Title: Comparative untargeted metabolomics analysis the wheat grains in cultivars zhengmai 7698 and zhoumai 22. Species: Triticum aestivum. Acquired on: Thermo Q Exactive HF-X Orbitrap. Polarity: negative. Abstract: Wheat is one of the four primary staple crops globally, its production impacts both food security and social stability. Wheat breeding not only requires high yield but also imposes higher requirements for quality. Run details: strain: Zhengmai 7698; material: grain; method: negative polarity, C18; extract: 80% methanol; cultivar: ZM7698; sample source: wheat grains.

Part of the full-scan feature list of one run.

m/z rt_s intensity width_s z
567.3159 388 1.8e6 8 -
501.0185 388 1.8e6 69 -
412.9859 388 1.7e6 51 -
195.1385 388 5.2e6 6 -
229.1444 388 4.1e6 4 -
223.1337 388 2.7e6 5 -
329.0985 388 2.6e6 4 -
432.9924 388 2.3e6 59 -
561.0382 388 2.1e6 36 -
251.1265 388 2.1e6 4 -
369.2285 388 1.9e6 11 -
433.0301 388 1.9e6 68 -
507.0085 388 1.8e6 52 -
392.9800 388 1.7e6 22 -
485.3123 389 6.4e6 10 1
355.0007 389 4.5e6 51 -
396.9921 389 2.7e6 69 -
249.0769 389 2.3e6 4 -
553.3004 389 2.1e6 8 -
297.0471 389 2.0e6 12 -
298.9767 389 1.9e6 23 -
541.0316 389 1.8e6 41 -
334.9776 389 1.6e6 18 -
521.0243 389 1.6e6 39 -
629.0256 389 1.5e6 25 -
577.0115 389 1.4e6 28 -
507.2615 389 3.1e6 4 -
447.0083 389 2.9e6 65 -
420.9924 389 2.7e6 53 -
547.3498 389 2.4e6 8 -
569.0250 389 2.3e6 35 -
205.0867 389 1.4e6 3 -
439.0384 389 1.1e6 21 -
177.0914 390 3.6e6 4 -
545.0446 390 1.3e6 22 -
378.9824 390 1.2e6 21 -
373.2598 390 6.8e6 5 1
239.0596 390 6.7e6 14 -
224.0270 390 1.7e6 12 -
441.2473 390 1.1e6 2 -
240.0584 390 1.1e6 3 -
225.0250 392 1.3e6 8 -
349.2000 392 1.2e6 4 -
180.9886 392 1.1e6 8 -
359.2814 392 1.4e6 8 -
633.0391 392 1.2e6 27 -
265.1485 392 1.1e6 11 -
311.1868 393 6.8e6 4 1
333.1687 393 3.5e6 4 -
587.0144 393 1.6e6 34 -
236.9791 393 1.6e6 16 -
380.2140 393 1.5e6 4 -
571.3109 393 1.3e6 4 -
503.3230 393 6.4e6 5 1
359.2706 393 5.7e6 4 1
388.9859 393 2.1e6 52 -
444.9928 393 1.8e6 65 -
476.9993 393 1.8e6 69 -
423.2870 393 1.6e6 3 -
173.1177 393 1.5e6 2 -
267.1968 393 1.4e6 3 -
543.0281 393 1.3e6 30 -
450.9825 393 1.1e6 35 -
533.0237 393 1.1e6 31 -
330.9823 394 2.8e6 41 -
479.0148 394 2.4e6 66 -
535.0017 394 1.3e6 35 -
550.9948 394 1.1e6 26 -
567.0080 394 1.1e6 35 -
394.9762 395 2.9e6 5 -
452.9984 395 2.9e6 51 -
514.9950 395 1.1e6 32 -
380.9794 395 1.1e6 26 -
581.0258 395 1.1e6 25 -
515.0326 395 1.1e6 24 -
491.0154 395 2.2e6 69 -
555.0084 395 1.8e6 44 -
545.0054 395 1.5e6 41 -
237.1496 395 1.4e6 3 -
619.0210 395 1.3e6 28 -
661.0323 395 1.1e6 23 -
289.1812 396 3.7e6 6 -
373.0456 396 3.5e6 5 1
469.0114 396 2.2e6 71 -
597.0185 396 1.7e6 33 -
344.9790 396 1.3e6 18 -
299.0258 396 1.2e6 5 -
377.1586 396 2.8e6 4 -
353.2335 396 1.6e6 5 -
361.2865 396 1.5e6 3 -
381.2263 397 5.4e6 4 1
331.1530 397 4.2e6 4 -
255.0794 398 2.7e6 4 -
291.1968 398 2.2e6 5 -
449.2139 398 1.3e6 2 -
211.1336 398 1.1e6 2 -
325.2022 398 5.8e6 5 1
445.1825 398 3.9e6 4 -
331.1894 398 3.5e6 5 -
209.1180 398 3.2e6 5 -
513.1698 398 2.5e6 5 -
347.1842 398 2.4e6 4 -
185.1178 398 1.5e6 5 -
581.1578 398 1.4e6 4 -
518.9899 398 1.0e6 26 -
361.1636 399 6.3e6 5 1
220.1466 399 2.8e6 4 -
470.9886 399 1.4e6 42 -
221.1545 399 5.9e6 4 -
195.1386 399 3.4e6 5 -
239.1288 399 3.2e6 4 -
509.0052 399 1.7e6 58 -
429.1508 399 1.4e6 4 -
506.9889 399 1.1e6 25 -
307.1165 400 1.5e6 2 -
515.1859 400 1.2e6 4 -
651.0279 400 1.1e6 26 -
447.1984 400 2.2e6 6 -
293.2125 400 1.3e6 11 -
301.1211 401 1.3e6 3 -
332.9787 401 1.1e6 27 -
329.1737 402 5.2e6 4 -
369.2284 402 4.7e6 4 1
443.1666 402 2.4e6 4 -
437.2158 402 2.0e6 5 -
223.1337 402 1.8e6 4 -
601.0321 402 1.6e6 33 -
511.1541 402 1.6e6 4 -
210.0768 402 1.3e6 3 -
482.9889 402 1.3e6 32 -
583.0001 402 1.2e6 19 -
609.0174 402 1.1e6 5 -
492.9920 402 1.1e6 32 -
243.1601 403 4.8e6 4 -
265.1416 403 2.7e6 4 -
346.9753 403 1.6e6 4 -
412.9668 404 7.3e6 4 -
459.2029 404 6.2e6 4 1
331.2493 404 3.7e6 5 -
287.1866 404 1.7e6 4 -
384.1667 404 1.2e6 3 -
343.2491 404 1.1e6 16 -
390.2401 407 2.8e6 4 -
499.2917 408 1.4e6 5 -
271.1917 408 1.3e6 5 -
227.1651 408 1.2e6 4 -
295.1916 408 2.2e6 4 -
287.1266 409 2.5e6 4 -
249.1496 409 2.1e6 7 -
291.1604 409 2.6e6 4 -
361.2865 409 1.4e6 4 -
353.1138 411 2.5e6 4 -
417.2032 411 1.1e6 4 -
349.2155 411 1.2e6 4 -
315.2542 412 1.8e6 8 -
365.2335 412 1.3e6 5 -
267.1603 412 1.2e6 7 -
343.2127 412 1.2e6 4 -
232.9841 413 2.3e6 5 -
235.1338 413 1.1e6 4 -
433.2807 414 2.0e6 5 -
187.1334 414 1.5e6 4 -
363.2180 414 1.1e6 4 -
449.2137 415 7.9e6 4 1
517.2010 415 5.0e6 4 1
585.1888 415 3.3e6 4 1
653.1764 415 1.6e6 4 -
443.1964 415 1.3e6 4 -
371.1972 415 1.3e6 4 -
397.1907 415 1.2e6 3 -
721.1637 415 1.1e6 4 -
511.1843 415 1.0e6 4 -
277.1422 416 1.9e6 4 -
193.0867 416 1.2e6 7 -
251.1653 417 1.8e6 5 -
323.2228 417 1.4e6 5 -
501.3072 419 2.9e6 5 1
341.2698 419 2.8e6 5 -
569.2947 419 1.4e6 4 -
409.2573 419 1.0e6 4 -
315.1371 420 1.1e6 4 -
257.1759 421 2.3e6 4 -
279.1579 421 1.5e6 4 -
249.1132 421 1.0e6 4 -
237.1165 422 1.1e6 4 -
333.2051 422 1.3e6 5 -
543.2968 423 6.8e6 4 1
395.2054 423 1.4e6 8 -
271.1916 423 1.2e6 5 -
462.9638 424 7.1e6 4 1
313.0787 424 4.6e6 5 -
396.9720 424 1.6e6 4 -
487.3280 424 1.4e6 5 -
269.1313 424 1.4e6 4 -
297.0471 424 2.5e6 5 -
314.0781 424 1.0e6 4 -
225.0074 425 2.0e6 5 -
396.2426 426 2.6e6 5 1
264.9906 426 2.5e6 5 -
357.2649 426 2.1e6 5 -
